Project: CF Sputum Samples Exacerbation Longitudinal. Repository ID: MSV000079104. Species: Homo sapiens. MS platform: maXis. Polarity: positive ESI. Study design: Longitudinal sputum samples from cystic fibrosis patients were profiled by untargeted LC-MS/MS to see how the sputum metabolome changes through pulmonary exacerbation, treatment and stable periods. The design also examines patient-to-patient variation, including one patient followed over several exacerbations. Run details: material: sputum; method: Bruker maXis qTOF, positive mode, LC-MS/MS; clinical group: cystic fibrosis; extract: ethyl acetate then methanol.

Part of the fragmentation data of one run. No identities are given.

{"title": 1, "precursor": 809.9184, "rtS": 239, "m_z": [136.0795,161.1059,185.1679,229.1552,230.1508,243.1700,263.1485,415.2423,455.1667,479.2592,517.3024,530.6823,538.6711,573.8330,583.3522,584.3404,586.7676,596.2351,598.7112,624.7042,627.7522,671.0479,673.2200,678.0828,689.6157,690.6979,701.8573,703.2922,706.3196,718.2919,733.5577,736.8657,746.2088,752.3101,771.7692,806.5079], "y": [11,12,12,100,11,30,10,10,12,11,13,10,10,10,15,10,10,11,12,10,10,11,11,13,14,11,10,12,13,10,10,11,11,11,13,11]}

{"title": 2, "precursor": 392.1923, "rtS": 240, "m_z": [159.0893,186.1278,231.1063,255.0986,264.1004,270.1021,272.1837,278.9098,289.8911,299.1518,310.1404,312.9138,313.1486,321.9465,325.1360,325.9655,326.1452,326.6527,326.8609,327.1398,327.9124,328.1322,331.9249,335.6543,336.1551,336.6544,350.0486,359.6646,369.1805,374.6662,383.6777,392.1970], "y": [11,12,11,12,14,45,16,13,11,20,11,28,14,12,14,12,11,15,11,23,13,11,12,100,33,18,11,14,20,12,12,67]}

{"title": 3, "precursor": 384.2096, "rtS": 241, "m_z": [120.0812,132.0785,144.0818,159.0920,160.0936,164.0776,170.0596,176.1115,187.0890,198.1263,244.0970,255.1472,262.0939,269.9229,272.1795,276.9059,288.1351,289.1190,290.9051,291.1394,295.1910,320.9039,322.9400,325.1519,330.9082,332.8937,334.1840,345.2506,346.1905,348.1262,355.1642,360.1819,365.1507,372.1280,375.2057,381.1504], "y": [16,32,28,48,39,15,100,15,25,17,15,24,17,17,26,18,16,16,17,16,17,19,17,16,15,15,20,16,18,20,36,17,18,20,17,20]}

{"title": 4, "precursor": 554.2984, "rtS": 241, "m_z": [120.0810,126.0539,127.0928,129.1047,142.1281,150.9789,165.1034,173.0923,183.1235,199.1052,200.1428,201.1238,215.1419,254.1421,276.1361,309.8881,341.1617,356.2682,358.8687,369.4034,385.2606,389.2122,398.2156,409.6631,430.7740,452.2290,466.7332,471.1939,478.7974,482.6592,484.3317,487.0238,494.8155,505.0322,509.1823,532.7612], "y": [100,25,38,38,26,25,71,26,27,26,33,25,32,26,51,28,26,44,28,26,35,35,25,27,26,25,25,26,26,29,25,29,26,32,29,27]}

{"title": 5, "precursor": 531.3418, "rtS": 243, "m_z": [175.1146,187.1445,188.1534,197.1331,199.1136,201.1238,215.1343,268.1206,272.1509,372.9462,389.8563,394.1694,396.8586,405.7331,411.3365,414.6611,415.8169,416.7305,419.2329,420.4440,421.6691,426.1273,427.2907,427.7968,430.8690,441.5054,447.1562,454.5301,471.9199,476.2793,483.6872,506.8363,510.0134,528.7538,529.1338,529.3342], "y": [45,100,41,57,45,56,56,37,40,38,38,43,38,37,40,42,43,48,41,46,45,38,44,44,39,42,43,54,44,39,43,60,38,41,38,40]}

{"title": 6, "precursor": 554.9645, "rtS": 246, "m_z": [157.1373,202.0874,208.1298,224.7904,229.1249,230.0823,250.1602,253.1278,269.1681,277.1524,283.1670,300.9013,309.0934,312.2047,320.0851,343.1743,347.1985,362.8648,367.2034,373.2191,404.6594,407.1655,417.2345,428.1962,430.2909,460.8699,461.3015,470.1878,473.8328,474.8731,487.5423,495.2185,512.1731,516.2800,532.2192,552.3513], "y": [71,66,66,70,73,99,70,77,69,88,78,80,70,72,67,93,71,66,67,73,78,73,78,72,81,73,73,69,69,77,72,80,69,69,74,100]}

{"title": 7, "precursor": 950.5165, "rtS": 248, "m_z": [116.0706,307.6709,318.1451,341.1875,360.1631,365.2133,365.7252,381.2165,416.1985,441.3041,491.2405,498.4168,515.2942,531.3289,535.2814,572.8254,573.3257,583.8065,602.3349,614.3290,647.9322,660.0400,729.4027,729.5367,730.3978,730.8937,731.4235,732.3805,761.4154,820.2094,832.6416,850.6786,859.4760,876.4637,878.4603,946.9877], "y": [60,34,52,33,34,56,44,44,32,40,31,33,34,37,57,63,40,31,31,83,48,38,100,34,80,31,34,48,48,40,35,40,34,59,54,33]}

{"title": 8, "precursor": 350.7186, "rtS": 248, "m_z": [101.0719,118.0884,131.1185,138.0928,181.0422,201.1248,211.1439,212.9174,224.1451,227.1848,229.1198,242.1509,243.8794,246.8784,252.9505,254.8787,256.9354,263.9078,269.0735,280.9276,284.8574,286.0949,290.3453,290.9039,293.1906,295.8582,296.2108,299.9010,309.1458,312.3700,312.9190,321.9179,326.9688,336.1333,338.9048,342.2044], "y": [16,16,13,13,12,100,11,15,12,12,58,22,12,14,13,14,15,13,12,11,11,12,13,15,13,11,11,13,12,14,12,12,13,11,12,21]}

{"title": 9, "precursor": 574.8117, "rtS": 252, "m_z": [118.0646,136.0726,141.0672,180.1056,183.1504,201.1238,215.1436,227.1539,258.1458,276.1315,303.1460,313.1512,345.1914,368.8795,397.8742,407.2437,420.2318,442.8445,448.9086,450.3139,460.7204,463.7541,485.3125,492.8342,517.7099,525.2750,525.7195,528.2140,544.1354,546.6778,547.7253,552.2292,563.7327,566.3347,566.7989,574.8118], "y": [5,6,5,5,5,12,5,5,5,5,5,5,5,5,5,6,5,5,5,5,5,5,5,5,5,12,6,5,5,5,6,5,5,6,8,100]}

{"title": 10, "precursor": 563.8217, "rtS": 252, "m_z": [86.0937,118.0896,127.0883,129.1054,167.0841,173.1319,174.1336,225.1233,234.1265,254.1675,302.1722,312.1594,313.1614,349.7210,351.7108,372.8718,379.8615,386.2260,388.8976,394.4596,397.2481,398.2511,407.2330,408.7369,412.8718,441.2670,451.4887,486.2512,491.1964,503.5976,507.5049,514.7978,516.7006,540.8443,543.5506,544.5765], "y": [86,65,39,42,39,67,48,50,40,50,58,93,43,40,69,42,39,43,45,49,100,52,54,47,41,41,42,41,45,39,41,44,39,47,47,46]}

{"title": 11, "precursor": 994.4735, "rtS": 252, "m_z": [107.9665,195.1124,204.1011,227.1119,274.1508,360.1895,380.1137,413.2277,416.1944,430.2001,451.2942,457.3008,474.7473,490.2309,512.3127,531.2739,605.3328,614.2822,627.2487,643.2630,715.6168,761.3824,764.1747,786.6298,787.3835,797.4396,817.2197,842.6005,856.1496,856.4284,866.6401,924.4751,934.4926,990.9764,992.3239,994.4739], "y": [16,21,16,21,18,20,16,19,22,18,20,17,16,21,16,20,26,31,16,22,21,20,19,22,16,18,18,24,18,21,17,20,23,16,21,100]}

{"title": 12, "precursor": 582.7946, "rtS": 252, "m_z": [213.1556,219.1469,261.1700,337.2800,386.1478,398.8593,412.1927,418.3328,419.8444,424.1412,427.2372,430.2744,448.0193,453.2030,454.7338,462.7431,463.7455,469.6831,480.2138,488.7823,497.1780,504.7058,509.7438,523.6909,527.2493,528.1637,534.7475,536.2581,545.6685,568.7894,569.2512,573.7902,574.2669,574.3051,575.7950,582.7946], "y": [12,14,14,14,13,15,16,12,12,13,12,12,12,12,12,13,25,12,12,15,14,14,12,14,15,13,14,13,13,18,14,13,14,13,28,100]}

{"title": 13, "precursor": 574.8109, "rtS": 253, "m_z": [159.0964,165.0656,187.0875,201.1275,211.1179,220.1065,229.1188,243.1278,294.9004,310.1167,316.1592,318.1759,392.8683,399.1853,417.8567,427.6816,439.1792,448.3353,448.7610,448.8622,457.2071,462.2467,464.7789,484.8522,487.7532,505.1396,511.3897,517.6918,526.8975,528.5937,537.6923,543.0589,554.2186,559.8599,566.8131,574.8129], "y": [25,28,22,28,24,28,27,22,22,23,27,25,23,22,22,23,24,28,21,22,25,25,22,23,22,27,25,21,30,23,27,21,22,23,21,100]}

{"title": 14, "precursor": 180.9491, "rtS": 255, "m_z": [97.9708,101.9562,104.0041,108.9801,113.9618,114.9199,116.9327,122.9519,134.9443,136.0749,136.9515,138.9712,140.9597,141.0270,148.9682,156.9698,158.9727,176.9762,178.9782], "y": [53,47,35,36,33,34,100,56,91,66,40,65,38,42,39,43,93,40,37]}

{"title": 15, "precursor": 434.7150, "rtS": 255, "m_z": [120.0799,136.0821,167.0892,186.0898,220.1419,282.1550,322.1965,323.3979,327.7755,327.8187,338.2017,338.8791,343.3045,344.6681,346.1794,352.6936,352.9254,353.1815,353.6839,354.1715,357.8703,368.8871,373.0269,373.2345,374.8665,384.8661,390.9338,391.1502,395.9274,411.2054,417.0434,419.2043,419.7057,420.2114,426.2030,434.7124], "y": [21,23,26,21,21,27,23,22,22,23,25,23,26,25,20,23,25,100,38,24,23,24,23,23,23,22,22,23,20,25,24,20,33,22,23,40]}

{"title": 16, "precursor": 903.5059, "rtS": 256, "m_z": [185.1679,229.1740,233.1318,236.0306,267.1280,274.0948,325.6674,342.2029,360.9037,432.2665,439.2543,449.2460,459.9048,474.2488,477.2731,478.2750,489.2444,503.7762,504.7773,512.7633,571.3376,585.8568,588.3330,655.3852,710.0588,741.8984,757.2913,775.7052,794.7288,796.0352,805.4626,830.6844,840.3662,844.0627,870.3762,903.5154], "y": [37,34,39,35,47,35,56,37,36,40,39,48,44,39,100,50,41,57,41,37,44,49,94,58,60,38,43,36,55,41,47,35,37,38,35,36]}

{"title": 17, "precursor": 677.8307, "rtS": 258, "m_z": [116.0696,159.0763,182.0854,211.1439,212.1428,229.1590,259.1060,312.1590,322.1715,328.2007,369.1777,400.2198,404.6754,411.7201,442.2333,455.3154,459.2734,493.1745,504.7818,505.6899,521.5934,521.7889,521.9161,522.7804,527.7795,532.2560,534.2643,559.7940,563.7327,582.2159,595.8027,641.2524,648.2514,652.3521,674.4393,677.8237], "y": [59,61,59,47,60,54,100,47,51,59,58,60,56,62,51,56,50,70,61,47,50,52,70,54,70,64,54,62,51,48,49,78,56,56,51,59]}

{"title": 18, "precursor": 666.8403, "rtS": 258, "m_z": [126.0561,147.1085,167.0867,173.1310,175.1383,201.1256,202.1326,213.0888,217.1130,227.1689,233.1227,335.6956,352.7384,371.1918,372.1895,392.7657,399.3722,414.2033,414.3532,428.2209,443.2526,458.2451,492.8254,514.8068,517.2074,547.2969,552.2620,571.0284,571.3052,588.7982,591.3445,601.3340,621.6041,631.3575,636.2326,663.7983], "y": [39,32,32,72,34,100,34,33,40,47,33,49,34,34,38,36,37,36,43,41,47,46,32,32,38,34,43,32,33,40,72,37,37,32,34,35]}

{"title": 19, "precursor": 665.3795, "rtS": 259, "m_z": [120.0814,130.0558,130.0807,141.0672,157.1319,171.0797,173.1304,174.1343,201.1247,210.1156,216.1004,261.1314,285.2035,355.1609,364.8389,442.2650,443.2449,448.2553,449.3093,457.7605,459.7128,471.5352,474.2878,544.7484,548.7598,553.8158,557.0052,578.7779,582.7780,587.2836,588.7950,589.7556,591.3532,599.4517,606.2341,645.8214], "y": [23,24,21,27,21,28,51,38,100,20,22,22,22,24,21,22,29,22,30,22,27,24,23,20,22,21,26,23,21,21,21,23,72,22,21,22]}

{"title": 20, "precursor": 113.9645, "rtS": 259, "m_z": [97.9590,98.0654], "y": [100,34]}

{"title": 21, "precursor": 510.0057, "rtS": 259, "m_z": [102.0547,123.1150,129.0907,137.0773,173.1266,187.1447,192.0934,231.1154,241.1118,245.1709,253.1057,255.1156,330.8525,352.8730,367.1347,388.8959,390.7134,400.3313,401.1679,408.8579,410.3401,418.8214,420.2114,424.8259,426.8342,427.1550,428.8389,431.6626,434.1388,439.1988,454.1059,457.2114,462.1140,467.9379,477.2571,477.7354], "y": [46,44,49,42,87,47,44,49,41,56,41,43,57,56,45,100,42,39,43,53,51,39,56,44,57,42,46,46,55,50,65,41,44,44,44,43]}

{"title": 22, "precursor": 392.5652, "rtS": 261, "m_z": [113.1348,149.0247,149.0459,150.0267,175.0830,200.1399,212.9174,215.9542,233.0862,251.8597,278.8988,286.7685,290.3589,290.8977,296.1903,301.0981,312.9180,313.9161,320.9260,326.3501,327.2784,337.8833,348.3824,348.9361,349.6577,352.8767,353.2208,353.3704,356.8919,357.8816,358.1716,369.1968,374.3581,379.8809,383.8672,385.1551], "y": [19,100,23,18,27,25,20,23,20,25,24,26,23,27,27,23,48,51,18,24,24,23,20,18,20,19,22,18,21,18,27,25,22,23,23,27]}

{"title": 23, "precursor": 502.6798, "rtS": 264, "m_z": [83.0483,113.0564,115.0745,116.0680,116.1071,117.0719,158.1189,159.1235,233.1166,238.1665,255.0757,306.0568,359.8745,366.2773,379.2528,386.3982,386.8712,397.3622,404.8531,405.3002,410.3966,412.0836,413.1549,415.8737,427.9080,428.8430,443.7077,446.4915,446.8701,453.3471,456.8242,474.8427,478.8256,479.7734,485.1678,494.7447], "y": [26,22,35,23,47,26,100,22,24,25,33,23,23,35,28,24,23,31,27,25,26,26,26,22,25,25,24,22,37,31,27,27,25,35,28,25]}

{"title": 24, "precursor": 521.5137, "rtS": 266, "m_z": [112.1146,161.0958,176.0667,215.1390,255.1043,379.8266,386.9695,390.8511,395.9947,404.4985,406.9005,417.4622,418.8866,421.8653,422.8674,424.5183,436.7926,437.8414,438.8331,443.3389,451.4857,451.9794,452.8260,454.3052,461.2502,467.6882,477.8007,489.2136,490.7069,490.7378,498.4934,507.5037,507.5369,511.7768,515.3036,519.7360], "y": [28,26,41,31,28,29,34,26,26,27,26,36,28,38,30,31,36,27,55,32,67,30,35,30,27,27,36,32,26,36,100,31,42,34,35,27]}

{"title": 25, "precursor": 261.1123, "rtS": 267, "m_z": [124.9720,134.9420,140.0314,142.9836,145.0974,146.9598,154.9070,154.9888,155.9168,162.0039,166.9400,167.0712,167.8954,173.9262,173.9709,184.9784,187.9215,194.9040,199.9148,199.9992,200.9277,208.9293,212.9203,217.9475,218.9388,219.9357,220.9399,220.9636,234.9281,234.9525,236.9475,237.9535,238.9456,250.8651,254.9617,256.8811], "y": [18,18,17,23,14,19,14,15,17,14,15,15,14,15,20,18,15,15,16,20,43,16,17,21,27,17,15,17,17,26,100,17,14,17,29,17]}

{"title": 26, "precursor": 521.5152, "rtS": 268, "m_z": [130.0626,150.9691,158.0914,170.0504,201.1238,283.9110,301.1534,330.9828,374.8473,376.9038,383.9336,388.9059,392.2650,393.8788,421.9389,424.4758,427.3483,428.8307,436.3768,437.2003,437.3876,440.8240,441.2921,442.4832,442.9995,443.0414,446.1131,451.4992,455.8251,480.4799,481.1519,496.7247,498.5064,502.8163,507.5265,508.0108], "y": [56,61,44,47,61,45,46,46,48,62,55,80,56,64,48,53,48,62,47,45,54,69,60,63,45,51,57,100,55,45,44,52,45,61,66,48]}

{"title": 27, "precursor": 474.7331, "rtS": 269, "m_z": [86.1011,183.1531,195.0902,229.1541,259.1188,262.1165,264.8980,317.1532,332.1860,338.6923,345.6842,346.6631,347.1732,356.9109,360.6581,362.8806,368.6655,369.6557,373.0884,377.9246,386.3434,403.4753,406.6717,406.8402,409.1825,409.6807,410.6950,418.1901,418.6915,419.1894,419.7074,436.2728,451.7261,455.5320,467.7347,474.7336], "y": [10,11,11,10,10,10,11,10,10,11,17,49,11,11,17,10,11,17,11,12,13,12,10,10,17,18,11,100,33,20,11,10,12,10,12,66]}

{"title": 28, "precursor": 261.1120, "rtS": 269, "m_z": [97.9885,101.9542,115.9698,121.0020,122.9516,133.9803,134.9397,139.0111,142.9859,163.9552,164.9225,167.9109,174.9382,174.9672,178.9968,184.9405,185.8998,198.9423,199.9189,200.9263,201.9261,206.8856,214.9405,218.9392,220.9310,224.9128,230.9339,232.9495,234.9423,235.9480,236.9485,238.9215,238.9437,254.8787,254.9602,255.9633], "y": [21,25,21,22,23,40,19,24,21,20,20,23,27,24,26,20,20,20,22,56,22,27,26,82,22,19,21,21,25,23,100,24,21,20,38,25]}

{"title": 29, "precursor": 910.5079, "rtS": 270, "m_z": [169.1357,188.1016,197.1287,199.1782,229.1569,230.1735,282.2100,284.1525,323.1713,325.1935,373.1531,424.2928,425.2760,427.2907,458.2497,459.2284,482.7991,486.2342,487.2521,490.1340,552.2386,583.2914,584.3154,636.7849,652.4080,654.3703,654.3831,655.3488,682.3560,683.3738,697.7192,704.3006,770.3765,771.7249,810.3104,889.9310], "y": [100,20,41,21,70,21,19,27,21,18,25,24,83,43,32,25,26,83,37,18,20,48,22,19,20,26,36,20,65,28,27,25,18,22,23,18]}

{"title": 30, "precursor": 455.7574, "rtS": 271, "m_z": [120.0817,155.1177,169.1353,183.1585,201.1238,229.1562,230.1512,231.1172,235.1234,242.0739,268.1732,305.7435,316.1401,317.1366,323.2333,336.8379,336.8817,345.1656,354.8690,357.1967,358.7011,358.8687,364.8579,371.8543,372.8766,373.1504,386.8931,388.8785,389.8642,394.8629,396.2617,403.8671,413.1064,424.2538,432.8749,450.8419], "y": [27,30,73,44,32,100,31,30,34,33,37,34,29,29,34,32,41,35,36,36,34,34,34,33,28,46,35,31,29,27,29,29,31,55,27,31]}

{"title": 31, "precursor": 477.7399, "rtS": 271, "m_z": [120.0799,166.0849,168.0295,250.9383,278.1990,311.1226,315.6781,346.6635,349.1704,351.3419,361.8836,370.1618,380.8241,381.9201,383.4151,388.8873,398.8752,402.2059,405.8854,410.9410,416.4259,417.1857,417.8241,419.1925,420.1870,438.4204,445.2392,445.9156,459.8109,460.7332,466.7332,467.7398,474.7411,475.2321,475.7452,475.8226], "y": [87,50,49,50,62,54,52,63,46,53,50,100,64,54,47,47,57,49,53,46,52,60,59,96,57,55,50,54,49,52,54,51,85,73,63,63]}

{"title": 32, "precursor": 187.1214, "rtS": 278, "m_z": [85.9608,97.9530,97.9925,98.9551,99.9546,100.9559,101.9643,106.9062,110.9755,116.0020,116.9298,117.9673,118.9442,121.0305,122.9605,127.9491,132.9324,134.0995,134.8819,136.1028,137.9525,138.9501,140.9626,141.9621,142.1139,142.9907,143.9442,144.0804,147.9861,148.1095,155.9641,160.9090,161.0958,164.9761,169.0113,175.9742], "y": [27,38,38,68,35,58,35,30,39,54,45,66,32,38,50,63,45,50,49,50,38,32,100,50,24,51,46,45,46,39,55,46,28,54,53,33]}

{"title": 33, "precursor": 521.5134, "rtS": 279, "m_z": [166.0849,201.1210,213.1556,228.9782,243.1651,319.1494,350.8683,352.2116,369.3077,372.8962,375.8806,392.8683,395.9828,404.4873,409.9653,410.3442,410.8321,417.8323,424.4814,433.0323,433.5046,438.8622,440.8449,442.4922,451.5021,451.8398,455.8081,466.8364,477.2571,480.9860,492.8342,497.7683,498.4990,499.1769,503.0752,507.4915], "y": [43,47,50,42,44,49,42,56,52,42,50,49,46,44,58,56,43,41,46,41,54,43,54,46,44,43,55,51,50,55,48,50,100,61,46,46]}

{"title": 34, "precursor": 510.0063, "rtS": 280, "m_z": [203.1332,231.0579,244.1219,293.9238,297.1673,312.9155,352.8543,353.8869,357.9080,361.8533,370.8843,387.8430,388.8951,389.9025,391.3431,394.9024,404.3632,407.1895,423.8789,425.8521,428.8408,430.8566,434.1097,442.8948,445.1720,447.2361,450.8588,456.2498,458.5486,460.1353,468.5580,475.2722,488.2280,488.3072,488.7339,490.0414], "y": [44,43,38,39,42,43,44,50,58,50,92,48,100,49,42,40,43,50,45,58,43,38,55,39,42,39,50,69,40,54,40,38,41,43,50,55]}

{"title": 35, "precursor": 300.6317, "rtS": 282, "m_z": [108.0906,133.1001,168.0734,182.9673,184.9324,188.0361,204.9008,213.0749,215.0864,225.1247,230.9325,231.1456,231.9573,234.9311,235.1325,244.1279,244.1322,244.1445,246.8722,252.1187,254.9168,258.9266,258.9587,263.8819,281.9292,283.9177], "y": [34,49,34,52,40,38,45,34,34,41,44,38,34,35,100,45,42,59,41,51,36,38,58,44,42,57]}

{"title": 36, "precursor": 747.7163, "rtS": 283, "m_z": [149.0775,174.0942,184.0754,203.1400,206.0105,213.1673,229.1469,230.0690,244.0908,244.1436,246.0942,248.1026,249.1131,333.1249,334.1149,367.8787,434.1885,477.7833,517.7960,528.9415,535.2492,580.2631,591.3612,596.7844,598.7989,627.3982,638.4835,639.2833,646.3383,647.3447,652.4639,674.3618,703.3902,741.7304,742.0068,747.7100], "y": [36,47,44,33,33,29,33,33,29,34,100,28,33,36,31,44,31,41,36,39,32,56,37,31,34,48,36,31,30,28,34,29,42,32,38,44]}

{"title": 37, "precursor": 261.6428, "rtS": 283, "m_z": [119.0810,124.9769,133.9774,144.0015,144.9920,146.9516,164.9761,171.0432,182.9377,185.9080,186.1061,196.9152,198.9564,200.9259,201.9318,202.0647,202.9328,212.9261,213.9351,216.9116,218.9392,219.9445,221.9380,225.9167,230.9067,230.9278,231.1426,231.9360,235.9373,236.9089,236.9525,238.9514,239.9513,250.9792,254.9519,256.9641], "y": [33,34,43,45,32,40,36,48,49,35,38,37,40,100,33,41,33,55,34,38,68,38,47,36,36,42,35,32,38,45,66,90,40,46,66,33]}

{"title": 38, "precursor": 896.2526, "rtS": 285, "m_z": [106.0514,136.0842,186.0898,201.0829,221.0811,267.1378,269.1844,321.0258,332.1534,364.6564,403.1875,437.4625,437.7456,451.2435,485.2072,500.1868,571.3328,572.8085,575.3453,586.2760,675.7631,686.4000,703.3936,704.3481,708.4936,722.7740,744.7090,747.9332,749.7086,750.1500,757.1379,782.7384,790.1446,821.3268,850.9805,892.3669], "y": [100,49,33,28,60,32,41,31,28,40,31,32,34,38,30,31,33,30,28,31,46,28,43,43,32,31,32,28,29,34,35,34,29,34,36,37]}

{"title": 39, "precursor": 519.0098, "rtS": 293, "m_z": [132.0859,137.0890,177.1219,213.1324,237.1326,241.0006,289.0479,295.1671,329.1858,377.0932,379.8421,386.2026,395.4864,397.8543,414.8394,416.8280,416.8971,417.8892,426.8465,428.6906,431.8445,432.8170,435.3214,441.8149,442.7357,442.8948,446.8112,451.4930,452.0005,461.0622,472.8456,475.8234,480.5017,498.5041,507.4930,517.3218], "y": [29,25,26,30,30,29,33,22,23,30,36,26,70,33,34,29,27,25,32,33,52,29,27,36,35,28,36,57,22,31,22,25,40,100,33,24]}

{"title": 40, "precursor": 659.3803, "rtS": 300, "m_z": [126.0561,188.0688,188.1070,200.1456,201.1238,202.0789,229.1567,302.1489,315.1656,384.1832,402.2609,429.2594,457.2667,458.8299,461.4939,479.7952,489.3236,502.7877,519.2915,521.9616,538.7773,543.9080,554.7529,565.8658,570.7859,571.3804,576.8213,584.7687,587.8866,588.7507,593.4199,598.3510,601.0998,613.8729,651.2140,659.3877], "y": [32,23,30,39,24,21,100,24,21,23,19,17,20,22,20,22,25,23,22,28,23,18,19,19,20,19,20,24,22,24,24,18,22,25,21,42]}
